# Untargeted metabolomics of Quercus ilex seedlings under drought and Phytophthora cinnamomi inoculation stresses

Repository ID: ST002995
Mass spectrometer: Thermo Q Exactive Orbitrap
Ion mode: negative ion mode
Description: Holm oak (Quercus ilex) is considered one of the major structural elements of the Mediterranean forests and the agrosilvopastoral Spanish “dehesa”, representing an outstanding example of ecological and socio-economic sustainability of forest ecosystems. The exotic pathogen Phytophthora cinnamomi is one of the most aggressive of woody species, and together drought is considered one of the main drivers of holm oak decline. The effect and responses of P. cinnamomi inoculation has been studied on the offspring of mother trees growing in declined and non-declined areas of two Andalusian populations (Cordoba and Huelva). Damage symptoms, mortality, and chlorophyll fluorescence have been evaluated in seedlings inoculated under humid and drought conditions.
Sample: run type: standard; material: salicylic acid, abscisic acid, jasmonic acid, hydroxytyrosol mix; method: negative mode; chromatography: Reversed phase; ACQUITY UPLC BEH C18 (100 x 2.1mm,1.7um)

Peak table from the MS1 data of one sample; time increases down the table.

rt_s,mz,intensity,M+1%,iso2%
596,492.354,5.6e5,-,-
596,100.937,1.8e5,-,-
596,180.922,1.4e5,-,-
596,183.030,1.0e5,-,-
596,278.937,9.6e4,-,-
596,512.881,9.5e4,-,-
596,459.892,7.8e4,-,-
597,264.924,1.7e5,-,-
597,448.910,9.3e4,-,-
597,247.110,7.6e4,-,-
597,112.418,7.6e5,-,-
597,113.557,7.4e5,-,-
597,450.359,7.1e5,-,-
597,112.999,1.8e5,-,-
597,510.860,9.1e4,-,-
597,101.941,8.7e4,-,-
598,130.984,1.4e5,-,-
598,628.873,1.4e5,-,-
598,193.072,1.1e5,-,-
598,248.978,1.0e5,-,-
598,604.872,9.1e4,-,-
598,594.813,8.4e4,-,-
599,309.153,2.6e5,-,-
599,572.851,1.3e5,-,-
599,431.930,1.1e5,-,-
599,328.183,1.1e5,-,-
599,606.852,1.0e5,-,-
599,299.919,9.7e4,-,-
599,507.875,9.5e4,-,-
600,526.848,9.7e4,-,-
601,100.937,1.8e5,-,-
601,241.914,1.7e5,-,-
601,404.843,1.7e5,-,-
601,177.957,1.0e5,-,-
601,112.961,8.7e4,-,-
601,115.996,8.6e4,-,-
601,198.932,1.1e6,-,-
601,112.972,3.2e5,-,-
601,96.972,2.0e5,-,-
601,322.887,1.1e5,-,-
601,378.867,1.0e5,-,-
601,112.966,1.0e5,-,-
601,208.054,9.2e4,-,-
601,136.863,9.0e4,-,-
601,370.886,8.6e4,-,-
602,402.895,2.2e5,-,-
602,248.950,1.7e5,-,-
602,448.860,1.0e5,-,-
602,256.931,9.7e4,-,-
602,248.943,9.6e4,-,-
603,113.024,5.6e5,-,-
603,166.924,2.1e5,-,-
603,100.926,1.9e5,-,-
603,376.904,1.3e5,-,-
603,922.818,1.1e5,-,-
603,250.903,1.0e5,-,-
603,110.985,1.0e5,-,-
603,227.982,9.8e4,-,-
603,668.842,7.6e4,-,-
604,470.872,1.4e5,-,-
604,504.882,1.3e5,-,-
604,538.867,1.3e5,-,-
604,184.957,7.7e4,-,-
605,297.243,4.5e5,-,-
605,271.228,2.1e5,-,-
605,478.848,1.7e5,-,-
605,446.855,1.6e5,-,-
605,458.838,1.0e5,-,-
605,181.947,7.9e4,-,-
605,419.301,8.7e5,-,-
605,368.889,2.6e5,-,-
605,114.949,1.7e5,-,-
605,470.882,1.3e5,-,-
605,390.874,1.1e5,-,-
605,157.012,9.9e4,-,-
605,111.020,9.6e4,-,-
605,316.958,9.6e4,-,-
605,950.765,9.5e4,-,-
606,469.913,1.1e5,-,-
607,295.228,2.4e5,-,-
607,205.034,1.4e5,-,-
607,594.813,1.1e5,-,-
607,184.952,1.0e5,-,-
607,384.949,7.8e4,-,-
607,154.905,7.6e4,-,-
609,260.902,2.1e5,-,-
609,199.932,1.4e5,-,-
609,431.127,1.1e5,-,-
609,136.863,9.9e4,-,-
610,401.123,9.1e5,-,-
610,118.927,4.7e5,-,-
610,469.110,4.0e5,-,-
610,96.960,1.4e5,-,-
610,112.964,1.3e5,-,-
610,740.786,1.2e5,-,-
610,100.930,1.8e5,-,-
610,501.115,1.4e5,-,-
610,444.892,1.2e5,-,-
610,208.054,1.1e5,-,-
611,365.140,7.1e5,-,-
611,306.919,6.9e5,-,-
611,299.148,3.4e5,-,-
611,600.854,1.4e5,-,-
611,96.966,1.1e5,-,-
612,132.923,6.6e5,-,-
612,241.574,1.8e5,-,-
612,314.874,1.1e5,-,-
612,395.908,8.3e4,-,-
613,439.888,1.2e5,-,-
614,520.385,4.3e5,-,-
614,248.950,2.2e5,-,-
614,162.049,1.2e5,-,-
614,136.891,1.1e5,-,-
614,509.114,1.1e5,-,-
614,526.848,8.6e4,-,-
614,325.194,8.1e4,-,-
614,515.131,3.0e5,-,-
614,279.163,1.8e5,-,-
614,313.238,1.5e5,-,-
614,113.001,1.3e5,-,-
614,441.127,1.1e5,-,-
614,148.950,1.0e5,-,-
614,156.925,1.0e5,-,-
614,248.943,9.3e4,-,-
614,450.913,8.9e4,-,-
614,212.881,8.3e4,-,-
615,99.926,1.1e6,-,-
615,447.143,6.3e5,25,-
615,396.891,6.1e5,-,-
615,113.011,2.2e5,-,-
615,583.118,1.8e5,-,-
615,382.925,1.8e5,-,-
615,112.421,1.7e5,-,-
615,174.963,1.3e5,-,-
615,190.891,7.7e4,-,-
616,470.883,1.4e5,-,-
616,163.040,1.2e5,-,-
616,92.007,8.8e4,-,-
617,241.072,6.4e5,-,-
617,761.390,5.7e5,-,-
617,367.246,5.6e5,-,-
617,435.234,4.3e5,-,-
618,249.149,6.1e5,-,-
618,464.878,2.9e5,-,-
618,112.405,2.1e5,-,-
618,113.571,2.0e5,-,-
618,390.850,1.4e5,-,-
618,402.857,1.1e5,-,-
619,174.962,9.3e4,-,-
619,323.168,5.2e5,28,-
619,466.874,1.4e5,-,-
619,458.862,1.3e5,-,-
620,113.556,5.7e5,-,-
620,111.975,1.1e5,-,-
620,115.996,8.7e4,-,-
620,458.838,8.6e4,-,-
621,640.838,1.5e5,-,-
621,233.948,1.5e5,-,-
621,510.861,9.3e4,-,-
621,133.923,9.3e4,-,-
622,112.418,4.1e5,-,-
622,91.460,2.0e5,-,-
623,532.866,2.0e5,-,-
623,572.851,1.7e5,-,-
623,128.960,1.3e5,-,-
623,470.871,1.2e5,-,-
623,687.870,1.1e5,-,-
623,165.019,9.8e4,-,-
623,526.826,9.5e4,-,-
623,888.794,1.1e5,-,-
623,396.878,1.0e5,-,-
624,210.884,1.7e5,-,-
624,696.861,1.1e5,-,-
624,157.012,8.8e4,-,-
625,113.559,2.3e5,-,-
625,314.938,2.2e5,-,-
625,118.030,1.2e5,-,-
625,219.952,1.0e5,-,-
625,149.045,9.3e4,-,-
626,240.929,2.2e5,-,-
626,116.025,2.1e5,-,-
626,112.959,2.0e5,-,-
626,376.904,1.3e5,-,-
626,248.943,8.7e4,-,-
626,327.031,8.7e4,-,-
626,378.868,8.4e4,-,-
627,308.916,2.6e5,-,-
627,184.952,1.2e5,-,-
627,115.922,9.9e4,-,-
627,188.894,9.2e4,-,-
627,277.184,4.4e5,-,-
627,112.972,3.1e5,-,-
627,112.421,2.0e5,-,-
627,248.978,1.2e5,-,-
627,341.179,9.9e4,-,-
628,112.993,5.3e5,-,-
628,112.945,4.5e5,-,-
628,275.038,1.3e5,-,-
628,193.060,9.5e4,-,-
629,99.926,1.0e6,-,-
